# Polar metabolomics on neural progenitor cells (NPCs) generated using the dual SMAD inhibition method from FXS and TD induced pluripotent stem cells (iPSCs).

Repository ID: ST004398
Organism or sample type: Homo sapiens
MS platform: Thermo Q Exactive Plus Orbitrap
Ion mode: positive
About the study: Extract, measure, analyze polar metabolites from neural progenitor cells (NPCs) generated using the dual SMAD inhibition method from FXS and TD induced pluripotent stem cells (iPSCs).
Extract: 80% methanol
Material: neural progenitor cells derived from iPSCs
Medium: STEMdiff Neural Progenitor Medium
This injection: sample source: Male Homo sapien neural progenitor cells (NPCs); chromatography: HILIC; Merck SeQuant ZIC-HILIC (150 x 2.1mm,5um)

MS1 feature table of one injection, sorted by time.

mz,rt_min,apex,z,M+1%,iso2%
250.201,6.59,2.2e5,-,-,-
138.066,6.59,1.7e5,-,-,-
412.130,6.59,1.6e5,-,-,-
183.102,6.59,1.3e5,-,-,-
115.465,6.62,5.8e5,-,-,-
319.114,6.62,4.8e5,-,-,-
327.158,6.62,4.7e5,-,-,-
220.093,6.62,2.7e5,-,-,-
378.133,6.62,2.5e5,-,-,-
434.177,6.62,2.2e5,-,-,-
116.098,6.62,2.1e5,-,-,-
203.103,6.62,1.8e5,-,-,-
384.143,6.62,1.3e5,-,-,-
112.113,6.62,1.2e5,-,-,-
341.095,6.62,1.2e5,-,-,-
308.091,6.62,8.7e4,-,-,-
138.053,6.64,4.9e5,-,-,-
98.060,6.64,3.6e5,-,-,-
337.179,6.64,2.0e5,-,-,-
89.071,6.64,1.7e5,-,-,-
231.134,6.64,1.4e5,-,-,-
121.076,6.64,1.4e5,-,-,-
109.101,6.64,1.3e5,-,-,-
400.114,6.64,1.1e5,-,-,-
137.082,6.66,2.1e5,-,-,-
89.079,6.66,2.1e5,-,-,-
163.098,6.66,1.6e5,-,-,-
149.082,6.66,1.5e5,-,-,-
310.107,6.66,1.4e5,-,-,-
200.027,6.66,1.3e5,-,-,-
250.051,6.69,5.7e5,-,-,-
116.376,6.69,2.0e5,-,-,-
390.148,6.69,1.8e5,-,-,-
234.982,6.69,1.8e5,-,-,-
237.164,6.69,1.4e5,-,-,-
214.253,6.69,8.1e4,-,-,-
116.681,6.71,5.3e5,-,-,-
294.129,6.71,2.7e5,-,-,-
458.169,6.71,2.3e5,-,-,-
203.223,6.71,1.8e5,-,-,-
75.056,6.71,1.8e5,-,-,-
80.050,6.71,1.7e5,-,-,-
261.120,6.71,1.2e5,-,-,-
160.116,6.71,1.1e5,-,-,-
116.087,6.73,4.3e5,-,-,-
115.466,6.73,4.2e5,-,-,-
211.105,6.73,3.0e5,-,-,-
116.032,6.76,2.8e5,-,-,-
363.090,6.76,1.2e5,-,-,-
370.164,6.76,1.2e5,-,-,-
209.069,6.76,8.4e4,-,-,-
95.050,6.78,2.7e5,-,-,-
118.065,6.78,2.3e5,-,-,-
206.102,6.78,1.4e5,-,-,-
162.998,6.78,1.4e5,-,-,-
142.948,6.78,1.4e5,-,-,-
223.108,6.78,7.2e4,-,-,-
91.055,6.81,4.8e5,-,-,-
206.067,6.81,1.0e5,-,-,-
175.119,6.81,7.2e4,-,-,-
400.244,6.81,6.7e4,-,-,-
82.066,6.81,5.6e4,-,-,-
199.108,6.81,5.4e4,-,-,-
242.019,6.83,1.0e5,-,-,-
219.134,6.83,8.5e4,-,-,-
204.123,6.83,7.7e4,-,-,-
285.069,6.83,7.1e4,-,-,-
186.221,6.83,6.4e4,-,-,-
198.124,6.83,6.1e4,-,-,-
436.342,6.83,4.8e4,-,-,-
143.082,6.85,1.6e5,-,-,-
121.065,6.85,1.1e5,-,-,-
286.103,6.85,1.0e5,-,-,-
125.107,6.85,9.1e4,-,-,-
663.453,6.85,7.1e4,-,-,-
149.074,6.85,6.2e4,-,-,-
181.108,6.85,4.8e4,-,-,-
153.091,6.85,4.1e4,-,-,-
145.097,6.88,1.6e5,-,-,-
279.101,6.88,9.8e4,-,-,-
400.887,6.88,8.7e4,-,-,-
136.112,6.88,7.1e4,-,-,-
244.098,6.88,7.1e4,-,-,-
385.219,6.88,6.7e4,-,-,-
190.050,6.88,6.5e4,-,-,-
301.151,6.88,4.9e4,-,-,-
150.066,6.88,4.7e4,-,-,-
107.071,6.88,4.3e4,-,-,-
197.128,6.88,4.2e4,-,-,-
139.018,6.90,2.7e5,-,-,-
115.087,6.90,1.8e5,-,-,-
248.027,6.90,1.2e5,-,-,-
229.154,6.90,1.2e5,-,-,-
122.006,6.90,1.0e5,-,-,-
95.086,6.90,8.0e4,-,-,-
332.331,6.90,6.6e4,-,-,-
139.050,6.90,6.4e4,-,-,-
135.067,6.90,6.1e4,-,-,-
120.972,6.90,5.8e4,-,-,-
161.082,6.90,5.7e4,-,-,-
